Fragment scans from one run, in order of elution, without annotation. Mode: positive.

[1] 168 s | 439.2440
147.0477|100.00;
204.1038|70.46;
292.2040|48.96;
439.2391|48.36;
293.2067|25.21;
275.1760|21.08;
119.0542|10.74;
189.9918|8.67;
203.1188|7.23;
100.9560|7.02

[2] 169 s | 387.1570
192.0680|100.00;
194.0825|79.64;
193.0748|46.46;
328.1198|46.46;
150.0591|33.15;
152.0747|32.35;
269.0818|27.17;
387.1560|19.02;
147.0427|15.49;
151.0655|13.59

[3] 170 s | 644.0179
644.0129|100.00;
640.9993|23.75;
602.0199|13.90;
455.9782|5.94;
514.2308|5.53;
411.1314|4.99;
641.5004|4.99;
322.0768|4.86;
397.1668|4.86;
241.9509|4.32

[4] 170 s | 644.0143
644.0129|100.00;
602.0225|22.78;
640.9949|14.94;
641.4913|12.13;
642.0540|6.21;
387.8414|4.88;
490.4937|4.88;
165.0654|4.73;
247.9416|4.73;
187.0126|4.59

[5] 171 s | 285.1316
285.1325|100.00;
267.1313|12.18;
186.9045|11.54;
167.0235|11.22;
229.0474|10.25;
266.0987|10.25;
150.9780|9.94;
239.1538|9.94;
269.9200|9.61;
233.0693|9.30

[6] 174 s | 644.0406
641.0104|100.00;
602.0262|19.23;
641.4944|18.57;
375.8174|14.33;
520.0191|13.68;
617.9778|13.36;
236.0733|12.70;
292.9917|11.73;
426.2259|11.40;
254.9287|11.08

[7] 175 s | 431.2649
431.2672|100.00;
307.1932|27.71;
308.1938|15.97;
177.1032|12.35;
306.1776|11.44;
349.0775|11.44;
236.1214|11.15;
203.1491|9.64;
301.0943|9.64;
374.0655|9.34

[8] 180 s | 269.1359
269.1375|100.00;
245.0744|14.10;
214.2259|13.44;
105.0411|11.80;
143.9924|11.47;
263.0815|11.47;
179.0379|10.16;
220.0256|10.16;
244.9862|10.16;
177.0897|9.84

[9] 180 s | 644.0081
644.0140|100.00;
641.0110|25.46;
602.0204|14.33;
641.5090|11.98;
414.0424|6.92;
622.0272|6.58;
392.2006|6.41;
333.9627|5.90;
577.9693|5.40;
458.0555|5.23

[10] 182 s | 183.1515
156.1416|100.00;
183.1517|27.20;
141.9605|15.26;
159.9731|12.68;
159.1460|8.83;
101.0775|7.17;
97.9730|6.43;
113.9688|5.70;
136.0300|5.70;
161.1034|5.51

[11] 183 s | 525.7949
229.1578|100.00;
230.1591|13.68;
129.1071|11.57;
209.0984|10.46;
434.7556|10.35;
155.0837|6.12;
471.0877|4.45;
482.1868|4.45;
300.1109|4.23;
460.2384|4.12

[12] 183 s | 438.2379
438.2411|100.00;
314.1652|50.10;
207.1190|31.01;
315.1730|18.91;
436.2169|14.82;
208.1190|12.08;
313.1549|12.08;
317.1499|9.75;
164.0757|8.58;
175.1094|8.58

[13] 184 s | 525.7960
229.1563|100.00;
129.1045|11.79;
428.2136|10.97;
230.1566|10.27;
434.7619|10.15;
300.1180|9.69;
244.1315|9.57;
435.2651|9.45;
157.0995|7.82;
509.2902|6.30

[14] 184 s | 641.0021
641.0011|100.00;
602.0275|68.55;
126.0017|18.37;
544.7795|15.52;
391.6739|14.70;
197.1226|14.28;
281.9579|14.28;
287.9530|14.28;
341.1064|13.46;
418.0694|13.46

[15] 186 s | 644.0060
644.0098|100.00;
641.0126|14.60;
602.0153|8.84;
641.5007|7.20;
86.1013|4.32;
542.0374|3.14;
631.8411|2.88;
136.0761|2.75;
641.9135|2.62;
340.9869|2.55

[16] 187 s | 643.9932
641.0029|100.00;
641.4990|48.46;
602.0194|37.12;
642.3443|20.96;
187.1082|13.40;
186.9689|12.37;
603.0432|12.37;
574.2027|12.03;
339.2269|11.00;
409.0718|11.00

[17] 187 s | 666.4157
622.0281|100.00;
540.0089|22.18;
373.9665|15.01;
510.3226|13.99;
408.7508|12.96;
422.1783|12.96;
356.9653|11.60;
393.9714|11.26;
399.7275|10.92;
379.2269|10.58

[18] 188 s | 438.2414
438.2376|100.00;
207.1150|76.22;
314.1633|62.35;
313.1529|15.53;
180.1043|13.88;
208.1155|13.88;
161.1124|12.71;
99.9999|11.53;
205.0970|11.29;
318.1466|9.65

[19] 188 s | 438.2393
438.2397|100.00;
314.1635|29.71;
207.1154|25.22;
313.1568|13.56;
436.2282|12.78;
315.1671|8.72;
208.1139|4.66;
419.1667|3.97;
180.1063|3.88;
132.0849|3.45

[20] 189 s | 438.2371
438.2384|100.00;
314.1659|44.60;
207.1133|30.10;
315.1667|6.17;
436.2245|6.17;
378.0997|6.00;
180.1030|5.92;
160.1145|5.49;
318.1635|4.80;
150.0981|4.46

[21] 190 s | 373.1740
373.1732|100.00;
349.0042|53.56;
309.0042|30.81;
140.0717|27.03;
329.0034|25.59;
342.7287|22.75;
348.4036|20.37;
339.0069|18.01;
348.6983|17.07;
278.2285|16.59

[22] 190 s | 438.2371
438.2382|100.00;
207.1159|48.41;
314.1632|45.39;
315.1699|24.52;
436.2315|12.59;
166.0899|10.19;
208.1206|9.71;
318.1534|7.96;
338.6985|7.80;
205.0999|7.64

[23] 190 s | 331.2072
229.0828|100.00;
329.1641|100.00;
281.9626|77.26;
135.1204|75.03;
237.1711|75.03;
324.1713|72.74;
184.0775|70.46;
206.1106|70.46;
140.0482|68.17;
222.9954|68.17

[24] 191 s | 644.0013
641.0068|100.00;
641.4850|77.70;
281.0856|44.62;
530.3527|34.62;
337.1024|27.70;
408.4001|26.15;
428.2527|26.15;
364.0855|25.38;
605.0370|25.38;
164.9528|24.62

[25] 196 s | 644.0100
644.0104|100.00;
641.0049|10.54;
479.0965|6.76;
571.3414|4.35;
533.0175|4.24;
602.0074|4.24;
352.1443|3.89;
501.1555|3.89;
331.6709|3.78;
642.0149|3.67

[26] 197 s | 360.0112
358.1421|100.00;
235.0676|94.14;
318.8947|86.28;
273.1911|84.33;
194.1343|66.65;
91.0573|64.70;
105.0747|62.74;
122.0655|62.74;
291.2084|60.79;
190.0825|58.84

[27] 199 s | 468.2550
344.1708|100.00;
468.2571|53.22;
211.1235|39.28;
466.2420|29.71;
343.1662|25.59;
285.1598|24.04;
269.1343|16.54;
270.1389|13.70;
225.1416|12.92;
466.2043|12.40

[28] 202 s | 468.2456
344.1747|100.00;
468.2468|52.44;
285.1588|40.62;
211.1280|23.44;
466.4432|14.73;
345.1909|12.05;
254.1211|10.49;
219.0198|9.38;
271.1429|9.38;
286.1641|9.15

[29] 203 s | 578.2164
192.0654|100.00;
578.2098|75.78;
193.0720|60.01;
387.1516|49.10;
151.0658|40.92;
206.0845|39.40;
328.1161|36.67;
385.1372|29.39;
194.0889|22.73;
519.1837|18.48

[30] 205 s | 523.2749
523.2765|100.00;
273.1259|45.31;
336.1541|30.42;
86.1033|22.01;
329.0713|16.83;
460.2416|15.21;
337.1612|13.92;
230.9137|12.94;
140.0736|11.65;
198.9175|11.33

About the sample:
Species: Homo sapiens
Instrument: impact
Study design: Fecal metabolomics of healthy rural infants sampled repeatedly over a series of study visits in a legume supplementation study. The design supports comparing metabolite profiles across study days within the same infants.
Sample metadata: clinical group: healthy; material: feces; extract: ethanol-water (9:1); method: C18 reverse phase, ESI positive, Maxis Impact HD; time: day 18
Project: Malawi Legume Study
